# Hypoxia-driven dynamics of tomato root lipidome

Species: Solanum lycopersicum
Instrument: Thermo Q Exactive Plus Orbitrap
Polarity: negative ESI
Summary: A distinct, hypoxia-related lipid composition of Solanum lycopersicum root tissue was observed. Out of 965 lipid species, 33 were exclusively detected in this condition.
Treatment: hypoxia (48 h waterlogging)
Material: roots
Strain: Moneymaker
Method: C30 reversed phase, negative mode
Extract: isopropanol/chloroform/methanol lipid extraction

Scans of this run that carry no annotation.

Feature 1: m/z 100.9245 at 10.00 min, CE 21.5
**big peaks, > 40 %** 100.9245
**small peaks, ≤ 10 %** 70.9598	55.0194	82.8815

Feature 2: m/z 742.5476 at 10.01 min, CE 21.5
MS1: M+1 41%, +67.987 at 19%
**big peaks, > 40 %** 742.5501
**mid-size peaks, 10–40 %** 293.2122
**small peaks, ≤ 10 %** 113.0230	349.8897	600.3568	335.0804	326.8066	507.6670	207.9993

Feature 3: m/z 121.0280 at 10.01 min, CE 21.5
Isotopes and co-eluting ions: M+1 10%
**big peaks, > 40 %** 121.0281
**mid-size peaks, 10–40 %** 69.9596
**small peaks, ≤ 10 %** 69.9554

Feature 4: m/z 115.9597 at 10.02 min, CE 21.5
**big peaks, > 40 %** 99.9243
**small peaks, ≤ 10 %** 115.9615

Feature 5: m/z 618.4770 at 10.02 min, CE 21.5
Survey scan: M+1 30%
**big peaks, > 40 %** 618.4775
**small peaks, ≤ 10 %** 274.7409	444.8039	322.7434	506.9414	81.0192

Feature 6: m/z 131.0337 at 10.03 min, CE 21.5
**big peaks, > 40 %** 113.9247	99.9242
**mid-size peaks, 10–40 %** 87.0437	131.0339

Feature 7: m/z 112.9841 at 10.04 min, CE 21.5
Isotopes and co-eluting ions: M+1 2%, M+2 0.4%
**big peaks, > 40 %** 68.9942
**mid-size peaks, 10–40 %** 112.9841

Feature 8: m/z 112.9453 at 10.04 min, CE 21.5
**big peaks, > 40 %** 68.9942

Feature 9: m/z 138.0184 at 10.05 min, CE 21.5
**big peaks, > 40 %** 138.0183
**small peaks, ≤ 10 %** 108.0202	62.0225	93.1224

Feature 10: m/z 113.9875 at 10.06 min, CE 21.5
**big peaks, > 40 %** 68.9942	69.9975
**mid-size peaks, 10–40 %** 97.9299	113.9875
**small peaks, ≤ 10 %** 59.0486

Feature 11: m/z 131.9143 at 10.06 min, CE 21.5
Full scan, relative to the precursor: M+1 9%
**big peaks, > 40 %** 115.9193
**mid-size peaks, 10–40 %** 99.9243
**small peaks, ≤ 10 %** 100.9319

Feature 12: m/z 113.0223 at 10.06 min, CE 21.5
**big peaks, > 40 %** 68.9942

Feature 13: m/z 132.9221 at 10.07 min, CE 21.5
**big peaks, > 40 %** 115.9193
**mid-size peaks, 10–40 %** 132.9221
**small peaks, ≤ 10 %** 100.9320	116.9196

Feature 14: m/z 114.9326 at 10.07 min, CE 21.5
**big peaks, > 40 %** 114.9326	99.9243
**mid-size peaks, 10–40 %** 68.9942	97.9297
**small peaks, ≤ 10 %** 71.0814

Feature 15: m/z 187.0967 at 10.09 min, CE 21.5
**big peaks, > 40 %** 187.0967	125.0957
**mid-size peaks, 10–40 %** 113.9248	159.8925
**small peaks, ≤ 10 %** 99.9243	142.8973	158.8924	98.9376	143.8978	115.9192	58.9961

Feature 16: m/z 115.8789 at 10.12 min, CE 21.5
**big peaks, > 40 %** 99.9243
**small peaks, ≤ 10 %** 115.8782

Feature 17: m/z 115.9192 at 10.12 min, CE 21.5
**big peaks, > 40 %** 115.9192
**mid-size peaks, 10–40 %** 99.9242

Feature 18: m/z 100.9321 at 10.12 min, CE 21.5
**big peaks, > 40 %** 100.9320	100.9244
**mid-size peaks, 10–40 %** 99.9242
**small peaks, ≤ 10 %** 100.9632	100.9030	100.8973

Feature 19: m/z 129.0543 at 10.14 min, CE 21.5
**big peaks, > 40 %** 71.1365	71.1403	99.9242
**mid-size peaks, 10–40 %** 58.1971	80.6310	108.4054

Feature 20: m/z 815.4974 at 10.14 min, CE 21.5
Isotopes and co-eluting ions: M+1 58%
**big peaks, > 40 %** 815.4988
**small peaks, ≤ 10 %** 750.8558	323.7616	210.9348	312.6742	62.8922

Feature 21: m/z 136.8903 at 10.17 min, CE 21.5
**big peaks, > 40 %** 136.8903
**mid-size peaks, 10–40 %** 93.0332
**small peaks, ≤ 10 %** 93.0440	71.0807	98.0530

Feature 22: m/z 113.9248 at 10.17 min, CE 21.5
**big peaks, > 40 %** 113.9248	68.9942	69.9975
**mid-size peaks, 10–40 %** 97.9299
**small peaks, ≤ 10 %** 59.0487

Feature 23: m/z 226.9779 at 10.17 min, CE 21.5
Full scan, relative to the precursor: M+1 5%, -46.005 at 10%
**big peaks, > 40 %** 112.9841
**small peaks, ≤ 10 %** 68.9942

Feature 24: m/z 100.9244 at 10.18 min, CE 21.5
**big peaks, > 40 %** 100.9245
**small peaks, ≤ 10 %** 70.9587

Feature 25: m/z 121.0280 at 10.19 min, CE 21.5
**big peaks, > 40 %** 121.0280
**mid-size peaks, 10–40 %** 71.1393
**small peaks, ≤ 10 %** 71.1428	71.1334	77.2315	77.5708	60.0161	71.1359

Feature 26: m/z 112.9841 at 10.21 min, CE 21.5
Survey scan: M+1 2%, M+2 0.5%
**big peaks, > 40 %** 68.9942
**mid-size peaks, 10–40 %** 112.9841

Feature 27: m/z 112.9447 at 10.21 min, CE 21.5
**big peaks, > 40 %** 68.9942

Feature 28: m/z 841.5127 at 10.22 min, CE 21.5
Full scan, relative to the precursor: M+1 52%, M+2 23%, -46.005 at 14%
**big peaks, > 40 %** 841.5140
**small peaks, ≤ 10 %** 781.5242	279.2339	59.0314	112.9848	138.8548	167.9495	59.0345	240.8094	280.2375	161.1565	109.0344	307.7691	167.9344

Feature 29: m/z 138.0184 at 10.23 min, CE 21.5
**big peaks, > 40 %** 138.0183
**small peaks, ≤ 10 %** 108.0204	53.9258	91.9819

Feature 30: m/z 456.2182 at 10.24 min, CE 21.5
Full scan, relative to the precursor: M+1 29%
**big peaks, > 40 %** 411.2215
**mid-size peaks, 10–40 %** 99.9243	144.9221	115.9191	219.2431	212.7921	312.7065	148.0857

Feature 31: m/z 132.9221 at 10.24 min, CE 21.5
**big peaks, > 40 %** 115.9192
**mid-size peaks, 10–40 %** 132.9221
**small peaks, ≤ 10 %** 100.9320	116.9193

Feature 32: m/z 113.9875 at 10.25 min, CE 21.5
**big peaks, > 40 %** 68.9942	69.9975
**mid-size peaks, 10–40 %** 113.9877	97.9297
**small peaks, ≤ 10 %** 59.0487

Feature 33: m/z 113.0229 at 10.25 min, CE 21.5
**big peaks, > 40 %** 68.9942

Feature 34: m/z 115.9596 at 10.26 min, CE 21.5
**big peaks, > 40 %** 99.9243

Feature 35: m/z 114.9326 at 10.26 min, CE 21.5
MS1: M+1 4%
**big peaks, > 40 %** 114.9327	99.9242
**mid-size peaks, 10–40 %** 68.9942
**small peaks, ≤ 10 %** 97.9297

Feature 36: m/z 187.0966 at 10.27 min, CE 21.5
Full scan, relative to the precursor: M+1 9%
**big peaks, > 40 %** 187.0965	125.0957
**mid-size peaks, 10–40 %** 113.9247	159.8924	158.8918	71.0830
**small peaks, ≤ 10 %** 143.8976	71.0790

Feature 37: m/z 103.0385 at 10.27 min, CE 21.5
**big peaks, > 40 %** 57.0330	100.9244	103.0387
**mid-size peaks, 10–40 %** 59.0487

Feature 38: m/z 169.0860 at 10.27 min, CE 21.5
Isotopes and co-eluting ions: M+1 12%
**big peaks, > 40 %** 125.0957
**mid-size peaks, 10–40 %** 169.0854	125.0595
**small peaks, ≤ 10 %** 54.0674

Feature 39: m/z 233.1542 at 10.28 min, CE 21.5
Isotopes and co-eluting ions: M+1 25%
**big peaks, > 40 %** 233.1542
**small peaks, ≤ 10 %** 218.9737	188.9428	218.9543	88.0493	155.1367	75.9069	72.9225

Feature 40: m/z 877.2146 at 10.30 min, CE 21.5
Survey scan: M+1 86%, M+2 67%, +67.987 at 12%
**big peaks, > 40 %** 91.0206	223.0275	165.0399	239.0593
**mid-size peaks, 10–40 %** 297.0464	219.2548
**small peaks, ≤ 10 %** 313.0785	804.5192	239.9201

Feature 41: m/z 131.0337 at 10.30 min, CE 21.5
**big peaks, > 40 %** 113.9248	87.0436	99.9242
**mid-size peaks, 10–40 %** 131.0335	85.0644	69.1019

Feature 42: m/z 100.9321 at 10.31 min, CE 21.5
**big peaks, > 40 %** 100.9320	100.9244	99.9242
**small peaks, ≤ 10 %** 100.9028

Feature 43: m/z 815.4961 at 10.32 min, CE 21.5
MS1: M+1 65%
**big peaks, > 40 %** 815.4980
**mid-size peaks, 10–40 %** 69.0363	69.0321
**small peaks, ≤ 10 %** 765.5315	122.0506	260.9332	118.9481	161.0591	87.0405	105.9881

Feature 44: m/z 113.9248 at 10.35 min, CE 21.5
**big peaks, > 40 %** 68.9942	113.9248	69.9975
**mid-size peaks, 10–40 %** 97.9299

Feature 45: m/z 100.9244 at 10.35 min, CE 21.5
**big peaks, > 40 %** 100.9245	70.0112
**small peaks, ≤ 10 %** 57.9350

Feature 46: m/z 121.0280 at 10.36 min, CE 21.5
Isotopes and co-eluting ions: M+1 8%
**big peaks, > 40 %** 121.0281
**small peaks, ≤ 10 %** 97.2651	117.6180	66.3024	77.5661	59.1670	82.1925

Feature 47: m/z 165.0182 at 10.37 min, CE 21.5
**big peaks, > 40 %** 121.0282
**mid-size peaks, 10–40 %** 165.0186

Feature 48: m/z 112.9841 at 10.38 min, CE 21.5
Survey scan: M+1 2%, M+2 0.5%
**big peaks, > 40 %** 68.9942
**small peaks, ≤ 10 %** 112.9841

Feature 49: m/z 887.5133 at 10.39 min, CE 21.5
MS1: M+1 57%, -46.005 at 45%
**big peaks, > 40 %** 112.9842
**mid-size peaks, 10–40 %** 68.9942

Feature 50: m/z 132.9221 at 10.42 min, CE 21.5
**big peaks, > 40 %** 115.9192
**mid-size peaks, 10–40 %** 132.9221
**small peaks, ≤ 10 %** 100.9321

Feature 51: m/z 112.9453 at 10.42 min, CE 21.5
**big peaks, > 40 %** 68.9942
